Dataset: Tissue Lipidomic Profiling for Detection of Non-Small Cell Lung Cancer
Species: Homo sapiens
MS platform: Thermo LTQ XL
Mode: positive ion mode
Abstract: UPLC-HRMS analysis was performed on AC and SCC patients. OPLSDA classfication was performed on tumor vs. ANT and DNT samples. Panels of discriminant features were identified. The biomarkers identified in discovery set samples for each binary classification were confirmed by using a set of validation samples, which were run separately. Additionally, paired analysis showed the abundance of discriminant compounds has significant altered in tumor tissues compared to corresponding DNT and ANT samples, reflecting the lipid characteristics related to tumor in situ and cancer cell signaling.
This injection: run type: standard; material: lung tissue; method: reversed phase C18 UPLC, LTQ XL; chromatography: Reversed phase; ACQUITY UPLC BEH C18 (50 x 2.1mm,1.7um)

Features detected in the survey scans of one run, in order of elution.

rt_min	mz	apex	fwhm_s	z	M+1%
0.13	199.3061	2.2e3	10	-	-
0.25	231.1152	1.1e3	12	-	-
0.29	237.0920	2.8e3	19	-	-
0.33	102.1249	4.9e3	24	-	-
0.33	338.3257	1.7e3	22	-	-
0.33	325.2214	1.5e3	12	-	-
0.33	79.0216	1.4e3	17	-	-
0.33	432.3841	1.4e3	12	-	-
0.33	54.0413	8.9e2	22	-	-
0.41	123.0543	1.2e4	12	-	-
0.41	374.3471	3.7e3	31	-	-
0.41	99.0543	1.3e3	12	-	-
0.45	324.2186	5.1e3	12	-	-
0.49	431.3798	5.4e3	22	-	-
0.49	457.4386	2.3e3	14	-	-
0.53	197.3841	1.1e4	14	-	-
0.57	239.1470	1.1e4	9	-	-
0.61	244.1917	6.9e3	14	-	-
0.61	158.9630	6.6e3	9	-	-
0.61	132.0021	5.0e3	18	-	-
0.65	418.3325	1.2e4	9	-	-
0.69	300.2875	1.0e4	16	-	-
0.69	361.3081	1.0e4	11	-	-
0.69	115.0680	8.8e3	11	-	-
0.69	88.5787	8.6e3	11	-	-
0.69	500.2759	8.6e3	16	-	-
0.69	199.3082	7.7e3	14	-	-
0.69	279.1611	7.4e3	21	-	-
0.69	191.0358	6.5e3	16	-	-
0.69	60.4454	5.5e3	14	-	-
0.69	53.5431	5.3e3	14	-	-
0.69	283.9300	3.9e3	18	-	-
0.72	334.2926	1.3e4	11	-	-
0.72	360.3242	1.1e4	9	-	-
0.72	317.2822	9.3e3	11	-	-
0.72	88.5799	6.4e3	14	-	-
0.72	88.5781	5.9e3	16	-	-
0.72	1142.2589	5.7e3	18	-	-
0.76	256.2615	1.1e4	9	-	-
0.80	319.3069	8.5e3	14	-	-
0.88	324.2142	9.8e3	12	-	-
0.88	205.0845	6.8e3	13	-	-
0.91	144.1006	5.5e3	9	-	-
0.91	172.1316	2.7e3	12	-	-
0.99	205.1166	7.1e3	9	-	-
1.02	146.1639	9.4e3	6	-	-
1.02	197.4703	9.0e3	12	-	-
1.04	497.3920	1.3e4	8	-	-
1.04	497.6237	9.4e3	8	-	-
1.04	148.2252	7.6e3	7	-	-
1.04	283.8327	6.8e3	13	-	-
1.04	282.9273	6.3e3	13	-	-
1.04	81.0159	4.8e3	18	-	-
1.06	124.3363	1.2e4	8	-	-
1.06	618.9264	9.9e3	18	-	-
1.06	88.5743	9.7e3	8	-	-
1.06	315.7807	9.6e3	11	-	-
1.06	241.7705	9.4e3	16	-	-
1.06	58.6168	8.9e3	12	-	-
1.06	70.7846	8.1e3	12	-	-
1.06	184.1682	7.3e3	17	-	-
1.06	580.2879	7.0e3	11	-	-
1.06	59.0602	6.9e3	17	-	-
1.06	755.4823	6.7e3	11	-	-
1.06	336.3257	6.1e3	15	-	-
1.06	53.5411	5.9e3	17	-	-
1.06	320.9683	5.8e3	18	-	-
1.08	79.0743	1.2e4	41	-	-
1.08	74.0590	9.5e3	9	-	-
1.08	191.0299	9.1e3	11	-	-
1.08	88.5755	8.3e3	12	-	-
1.08	199.3007	8.2e3	24	-	-
1.08	60.4430	5.9e3	12	-	-
1.08	68.7705	5.1e3	22	-	-
1.08	282.1220	4.9e3	13	-	-
1.08	54.0563	4.7e3	16	-	-
1.08	83.0734	4.7e3	10	-	-
1.10	446.4166	1.2e4	6	-	-
1.10	146.1642	7.9e3	9	-	-
1.10	203.2215	6.2e3	20	-	-
1.13	199.2887	1.1e4	13	-	-
1.15	406.3251	6.8e3	9	-	-
1.15	374.3437	5.6e3	8	-	-
1.15	216.1579	4.0e3	7	-	-
1.21	324.2143	1.3e4	17	-	-
1.24	197.3792	1.0e4	13	-	-
1.24	314.3391	9.4e3	9	-	-
1.24	324.2188	5.0e3	11	-	-
1.24	413.2621	2.0e3	19	-	-
1.28	163.1215	5.2e3	27	-	-
1.28	115.1217	4.7e3	27	-	-
1.28	256.1765	4.4e3	13	-	-
1.28	102.1284	3.4e3	12	-	-
1.32	385.3520	9.7e3	19	-	-
1.32	328.2863	5.3e3	24	-	-
1.32	144.1014	3.2e3	12	-	-
1.32	213.0031	2.5e3	13	-	-
1.32	220.9328	2.3e3	12	-	-
1.36	436.3435	1.1e4	24	-	-
1.36	617.5758	2.9e3	12	-	-
1.36	158.9625	2.5e3	12	-	-
1.36	141.1545	2.0e3	55	-	-
1.40	573.5510	8.2e3	16	-	-
1.40	218.1384	2.6e3	21	-	-
1.40	173.1312	2.2e3	10	-	-
1.44	144.9813	8.2e3	12	-	-
1.44	79.9886	7.6e3	39	-	-
1.44	218.1371	5.4e3	24	-	-
1.44	967.0511	3.9e3	26	-	-
1.44	241.7659	2.3e3	26	-	-
1.44	301.1388	2.1e3	46	-	-
1.44	88.5757	1.8e3	23	-	-
1.44	236.1112	1.8e3	57	-	-
1.44	191.0251	1.6e3	24	-	-
1.48	401.2442	7.5e3	9	-	-
1.48	386.3227	6.2e3	12	-	-
1.48	374.3038	6.0e3	9	-	-
1.48	408.3043	4.9e3	9	-	-
1.48	462.3552	4.6e3	9	-	-
1.48	466.2209	4.2e3	35	-	-
1.48	112.0492	3.2e3	38	-	-
1.48	214.0880	2.9e3	45	-	-
1.48	300.1993	2.9e3	80	-	-
1.48	197.4666	2.7e3	26	-	-
1.48	284.2935	2.6e3	31	-	-
1.48	408.3104	2.5e3	21	-	-
1.48	199.3064	2.0e3	28	-	-
1.48	114.0538	2.0e3	37	-	-
1.48	142.9374	1.9e3	48	-	-
1.48	279.0903	1.4e3	24	-	-
1.52	475.3740	9.6e3	12	-	-
1.52	386.3268	7.4e3	12	-	-
1.52	199.3002	6.3e3	31	-	-
1.52	416.3500	5.3e3	9	-	-
1.52	187.1249	5.0e3	16	-	-
1.52	376.3388	4.8e3	9	-	-
1.52	483.2189	4.6e3	12	-	-
1.52	76.0383	4.0e3	31	-	-
1.52	196.1163	3.9e3	89	-	-
1.52	399.2557	3.1e3	12	-	-
1.52	490.3847	3.0e3	12	-	-
1.52	88.5777	2.5e3	47	-	-
1.52	407.3303	1.8e3	19	-	-
1.52	124.0952	1.6e3	26	-	-
1.52	320.9686	1.5e3	14	-	-
1.52	148.0761	1.5e3	19	-	-
1.52	116.0806	1.4e3	43	-	-
1.56	197.3784	1.1e4	16	-	-
1.56	432.2401	6.0e3	19	-	-
1.56	502.3664	5.6e3	14	-	-
1.56	429.8035	4.9e3	28	-	-
1.56	279.1620	4.6e3	19	-	-
1.56	618.9151	2.9e3	21	-	-
1.56	461.3017	2.5e3	14	-	-
1.56	315.7752	2.1e3	26	-	-
1.56	156.0797	1.6e3	28	-	-
1.60	168.1237	3.5e3	19	-	-
1.60	186.0445	3.1e3	14	-	-
1.60	167.0134	2.9e3	30	-	-
1.60	356.3138	2.6e3	52	-	-
1.60	461.2739	2.0e3	21	-	-
1.60	218.2099	1.7e3	62	-	-
1.60	157.1323	1.5e3	31	-	-
1.63	130.1578	8.1e3	81	-	-
1.63	238.0485	3.1e3	52	-	-
1.63	384.3367	2.3e3	29	-	-
1.68	166.0857	3.6e3	38	-	-
1.68	180.0792	2.6e3	34	-	-
1.68	188.1269	2.1e3	57	-	-
1.68	384.3336	2.1e3	14	-	-
1.68	89.0698	1.7e3	21	-	-
1.68	193.1056	1.1e3	22	-	-
1.72	558.4306	9.3e3	12	-	-
1.72	255.1934	1.6e3	19	-	-
1.76	197.3824	7.7e3	17	-	-
1.76	212.1503	2.8e3	29	-	-
1.76	152.9459	2.6e3	39	-	-
1.76	79.0214	2.0e3	31	-	-
1.76	152.0709	1.9e3	14	-	-
1.76	282.9271	1.4e3	27	-	-
1.76	283.9300	1.4e3	22	-	-
1.80	373.3435	7.9e3	24	-	-
1.80	256.1764	3.7e3	14	-	-
1.80	201.0066	1.2e3	19	-	-
1.84	213.0028	4.9e3	41	-	-
1.84	196.1528	4.8e3	19	-	-
1.84	144.1006	4.7e3	19	-	-
1.84	177.0344	2.9e3	22	-	-
1.84	166.1058	2.5e3	62	-	-
1.84	288.9199	1.6e3	19	-	-
1.84	306.2409	1.4e3	17	-	-
1.88	744.4266	7.3e3	12	1	50
1.88	146.9791	4.5e3	116	-	-
1.88	240.1788	3.7e3	43	-	-
1.88	97.0385	2.2e3	17	-	-
1.88	360.1776	1.6e3	31	-	-
1.88	486.2618	1.3e3	27	-	-
1.88	401.3745	1.2e3	14	-	-
1.92	716.3951	8.0e3	12	1	54
1.92	268.0740	2.9e3	38	-	-
1.92	125.1060	1.4e3	29	-	-
1.92	102.1306	1.4e3	27	-	-
1.96	96.0466	6.4e3	48	-	-
1.96	429.7716	3.0e3	17	-	-
1.96	618.8726	2.3e3	22	-	-
1.96	186.1475	2.0e3	89	-	-
1.96	1230.0150	1.9e3	14	-	-
1.96	197.3006	1.5e3	19	-	-
1.96	197.4615	1.3e3	22	-	-
2.00	199.2950	4.6e3	48	-	-
2.00	64.0155	2.4e3	19	-	-
2.00	125.0696	2.3e3	27	-	-
2.00	282.9030	1.7e3	19	-	-
2.00	146.1162	1.4e3	27	-	-
2.00	280.1649	1.3e3	22	-	-
2.00	200.1631	1.0e3	19	-	-
2.00	124.0943	8.1e2	19	-	-
2.04	385.3522	5.3e3	24	-	-
2.04	325.2174	2.4e3	39	-	-
2.04	119.0884	1.1e3	12	-	-
2.08	104.1058	1.6e3	36	-	-
2.08	139.0487	1.4e3	27	-	-
2.08	127.0854	1.2e3	15	-	-
2.12	437.3406	6.2e3	17	-	-
2.12	220.9327	3.5e3	34	-	-
2.12	694.3954	1.7e3	10	-	-
2.12	315.7531	1.5e3	15	-	-
2.12	171.9903	1.4e3	39	-	-
2.16	172.1326	3.2e3	7	-	-
2.16	413.2633	2.4e3	31	-	-
2.16	621.3038	2.1e3	10	-	-
2.16	96.0796	2.1e3	36	-	-
2.16	121.1238	1.7e3	31	-	-
2.16	622.3098	1.7e3	10	-	-
2.16	415.2106	1.5e3	10	-	-
2.16	84.0432	1.1e3	12	-	-
2.20	401.3697	1.7e3	24	-	-
2.24	122.0952	4.3e3	84	-	-
2.24	254.1586	2.5e3	19	-	-
2.24	314.2670	2.0e3	17	-	-
2.28	199.2973	8.4e3	14	-	-
2.28	186.0444	6.1e3	50	-	-
2.28	114.0901	5.7e3	31	-	-
2.28	797.1773	5.3e3	19	-	-
2.28	146.1638	5.0e3	38	-	-
2.28	144.1006	4.8e3	63	-	-
2.28	384.3341	3.1e3	14	-	-
2.28	116.1057	2.7e3	38	-	-
2.28	336.3235	2.3e3	12	-	-
2.28	169.1251	2.3e3	41	-	-
2.28	121.0634	2.3e3	14	-	-
2.28	68.7659	2.1e3	38	-	-
2.28	69.6357	1.9e3	48	-	-
2.28	156.0798	1.7e3	17	-	-
2.28	124.0944	1.7e3	89	-	-
2.28	60.4397	1.6e3	36	-	-
2.32	283.7357	1.3e4	14	-	-
2.32	443.2635	1.3e4	14	1	20
2.32	475.3739	9.1e3	9	-	-
2.32	481.3254	8.6e3	9	-	-
2.32	105.0411	7.5e3	14	-	-
2.32	503.4045	7.5e3	12	-	-
2.32	788.6719	7.0e3	9	-	-
2.32	444.3813	4.7e3	14	-	-
2.32	502.3670	4.7e3	9	-	-
2.32	404.3698	4.6e3	12	-	-
2.32	279.1615	4.4e3	12	-	-
2.32	490.3855	4.3e3	9	-	-
2.32	618.8957	3.8e3	17	-	-
2.32	481.3319	3.8e3	12	-	-
2.32	511.2504	3.7e3	14	-	-
2.32	70.9344	3.4e3	21	-	-
2.32	199.2883	3.1e3	21	-	-
2.32	88.5761	2.9e3	12	-	-
2.32	187.1066	2.8e3	24	-	-
2.32	472.4118	2.4e3	17	-	-
2.32	70.7845	2.1e3	29	-	-
2.32	326.2694	1.9e3	26	-	-
2.32	388.3909	1.9e3	33	-	-
2.32	386.3506	1.7e3	48	-	-
2.32	320.9682	1.7e3	19	-	-
2.32	286.2352	1.6e3	19	-	-
2.32	149.0217	1.4e3	53	-	-
2.32	89.0697	1.3e3	19	-	-
2.36	199.2912	6.6e3	29	-	-
2.36	406.3254	5.9e3	17	-	-
2.36	429.2748	5.4e3	12	-	-
2.36	530.3978	5.2e3	17	-	-
2.36	184.9840	4.7e3	84	-	-
2.36	518.4169	4.6e3	14	-	-
2.36	115.1218	4.4e3	41	-	-
2.36	326.2663	3.7e3	19	-	-
2.36	332.1464	3.3e3	98	-	-
2.36	118.1214	2.7e3	43	-	-
2.36	177.1006	2.4e3	82	-	-
2.36	53.5381	1.7e3	41	-	-
2.36	88.5734	1.6e3	75	-	-
2.36	190.9779	1.6e3	43	-	-
2.36	187.1271	1.5e3	26	-	-
2.39	128.0693	4.5e3	38	-	-
2.39	443.2701	3.7e3	14	-	-
2.39	250.1742	3.7e3	26	-	-
2.39	186.9795	2.2e3	24	-	-
2.39	179.0898	1.8e3	19	-	-
2.43	205.1166	6.2e3	93	-	-
2.43	86.0954	5.0e3	24	-	-
2.43	238.0485	1.6e3	22	-	-
2.47	148.0761	1.5e3	27	-	-
2.51	125.9851	8.7e3	99	-	-
2.51	97.0749	2.0e3	27	-	-
2.55	430.4099	9.2e3	74	-	-
2.55	151.0340	1.4e3	12	-	-
2.60	324.2185	4.6e3	53	-	-
2.60	228.1957	2.8e3	22	-	-
2.60	618.8885	1.9e3	12	-	-
2.64	110.0588	3.4e3	41	-	-
2.64	237.0921	2.6e3	46	-	-
2.64	429.4141	2.4e3	58	-	-
2.64	98.0953	2.3e3	72	-	-
2.64	284.1684	1.9e3	15	-	-
2.64	279.1637	1.5e3	17	-	-
2.64	427.3858	1.4e3	17	-	-
2.64	284.2926	1.3e3	31	-	-
2.64	171.1115	1.0e3	15	-	-
2.68	274.2753	3.6e3	12	-	-
2.68	338.3427	3.6e3	27	-	-
2.68	84.0774	2.0e3	39	-	-
2.68	171.9902	1.9e3	51	-	-
2.68	143.0802	1.7e3	24	-	-
2.68	169.1253	1.3e3	19	-	-
2.68	154.7244	9.5e2	12	-	-
2.72	220.9342	2.2e3	22	-	-
2.72	152.0710	2.1e3	22	-	-
2.72	95.0592	1.9e3	36	-	-
2.72	104.1057	1.5e3	27	-	-
2.76	96.0796	2.8e3	51	-	-
2.76	358.3690	2.4e3	67	-	-
2.76	197.3082	1.5e3	24	-	-
2.76	186.2206	1.4e3	17	-	-
2.76	218.2096	1.3e3	46	-	-
2.76	329.2883	1.1e3	22	-	-
2.80	113.1062	1.1e4	101	-	-
2.80	495.4903	6.5e3	17	1	34
2.80	180.0792	3.9e3	50	-	-
2.80	255.1940	1.1e3	24	-	-
2.80	296.0447	9.5e2	22	-	-
2.84	136.0746	2.2e3	51	-	-
2.84	132.1029	1.7e3	12	-	-
2.84	360.1778	1.5e3	27	-	-
2.84	252.1430	1.5e3	19	-	-
2.84	180.0810	1.5e3	19	-	-
2.84	320.9680	1.0e3	15	-	-
2.88	197.3886	6.2e3	27	-	-
2.88	193.9721	6.0e3	34	-	-
2.88	76.0383	4.3e3	17	-	-
2.88	152.9457	3.0e3	82	-	-
2.88	169.0958	1.4e3	58	-	-
2.88	102.0934	1.3e3	19	-	-
2.88	304.2985	1.0e3	29	-	-
2.92	96.0433	6.5e3	44	-	-
2.92	184.9860	1.8e3	24	-	-
2.92	158.0951	1.6e3	41	-	-
2.96	101.0699	6.2e3	87	-	-
2.96	218.1391	2.7e3	53	-	-
2.96	116.1062	1.8e3	22	-	-
2.96	496.3401	1.8e3	29	-	-
2.96	135.0018	1.5e3	36	-	-
2.96	132.1370	1.5e3	29	-	-
2.96	254.1582	1.4e3	34	-	-
2.96	182.9837	1.4e3	19	-	-
2.96	213.0164	1.3e3	15	-	-
2.96	197.4691	1.3e3	24	-	-
2.96	88.5739	1.2e3	12	-	-
2.96	286.2363	1.1e3	19	-	-
3.00	72.0799	9.0e3	12	-	-
3.00	328.2861	6.9e3	17	-	-
3.00	197.3850	6.4e3	19	-	-
3.00	166.1059	2.8e3	48	-	-
3.00	199.2855	1.8e3	39	-	-
3.00	177.0343	1.7e3	44	-	-
3.00	197.4640	1.4e3	51	-	-
3.00	172.0958	1.2e3	19	-	-
3.00	101.1145	1.1e3	36	-	-
3.04	384.3352	3.1e3	41	-	-
3.04	136.0618	2.7e3	31	-	-
3.04	157.1322	1.9e3	210	-	-
3.04	429.4179	1.6e3	29	-	-
3.04	246.2412	1.5e3	65	-	-
3.04	111.0542	1.3e3	36	-	-
3.04	187.0455	1.3e3	53	-	-
3.04	89.0698	8.9e2	17	-	-
3.08	274.2750	4.2e3	24	-	-
3.08	250.1758	2.5e3	39	-	-
3.08	192.1370	1.6e3	39	-	-
3.08	338.3281	1.5e3	22	-	-
3.12	429.3919	2.0e3	39	-	-
3.12	420.3199	1.7e3	24	-	-
3.12	117.1374	1.4e3	10	-	-
3.12	149.0219	1.1e3	41	-	-
3.16	465.3786	2.4e3	15	-	-
